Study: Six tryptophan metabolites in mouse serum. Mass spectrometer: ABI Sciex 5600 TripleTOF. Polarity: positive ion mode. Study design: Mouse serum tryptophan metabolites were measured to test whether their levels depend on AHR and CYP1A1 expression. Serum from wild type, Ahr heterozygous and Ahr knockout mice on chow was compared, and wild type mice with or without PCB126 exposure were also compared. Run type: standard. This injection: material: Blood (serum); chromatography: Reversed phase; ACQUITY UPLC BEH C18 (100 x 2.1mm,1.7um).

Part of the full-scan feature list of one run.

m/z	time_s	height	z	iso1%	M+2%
261.132	1160	1.5e2	-	-	-
98.000	1160	1.1e2	-	-	-
184.885	1163	1.7e2	-	-	-
209.939	1163	1.2e2	-	-	-
353.833	1166	2.5e2	-	-	-
354.835	1166	1.4e2	-	-	-
212.881	1168	8.0e2	-	-	-
253.907	1168	5.4e2	1	25	-
312.806	1168	3.8e2	-	-	-
335.125	1168	3.2e2	-	-	-
331.885	1168	3.0e2	-	-	-
429.735	1168	2.8e2	-	-	-
425.764	1168	1.9e2	-	-	-
370.835	1171	8.0e2	-	-	-
213.887	1171	5.0e2	-	-	-
290.859	1171	3.0e2	-	-	-
348.782	1171	2.8e2	-	-	-
360.809	1171	2.0e2	-	-	-
286.881	1171	1.6e2	-	-	-
341.808	1171	1.5e2	-	-	-
430.736	1171	1.4e2	-	-	-
282.911	1171	1.1e2	-	-	-
329.809	1173	2.6e2	-	-	-
245.855	1173	2.4e2	-	-	-
285.824	1173	2.2e2	-	-	-
368.839	1173	1.7e2	-	-	-
286.833	1173	1.5e2	-	-	-
309.201	1173	1.3e2	-	-	-
324.853	1173	1.2e2	-	-	-
397.757	1173	1.1e2	-	-	-
479.713	1176	5.8e2	-	-	-
242.884	1176	3.2e2	-	-	-
433.723	1176	2.0e2	-	-	-
252.829	1176	1.9e2	-	-	-
377.791	1176	1.8e2	-	-	-
465.710	1176	1.7e2	-	-	-
392.286	1176	1.7e2	-	-	-
229.884	1176	1.7e2	-	-	-
150.930	1176	1.6e2	-	-	-
391.785	1176	1.6e2	-	-	-
172.977	1176	1.3e2	-	-	-
162.628	1176	1.3e2	-	-	-
187.958	1176	9.3e1	-	-	-
295.852	1179	6.9e2	-	-	-
560.683	1179	4.3e2	-	-	-
492.817	1179	3.0e2	-	-	-
270.886	1179	2.2e2	-	-	-
359.815	1179	1.8e2	-	-	-
401.758	1179	1.6e2	-	-	-
232.872	1179	1.1e2	-	-	-
342.785	1181	2.4e2	-	-	-
532.686	1181	1.9e2	-	-	-
304.832	1181	1.7e2	-	-	-
369.754	1181	1.5e2	-	-	-
166.141	1181	1.4e2	-	-	-
321.322	1181	1.2e2	-	-	-
355.759	1181	1.2e2	-	-	-
326.805	1181	1.1e2	-	-	-
145.769	1181	9.9e1	-	-	-
284.322	1184	2.5e2	-	-	-
399.753	1184	1.2e2	-	-	-
97.933	1184	1.2e2	-	-	-
356.814	1184	1.1e2	-	-	-
415.752	1186	2.2e2	-	-	-
457.765	1186	2.0e2	-	-	-
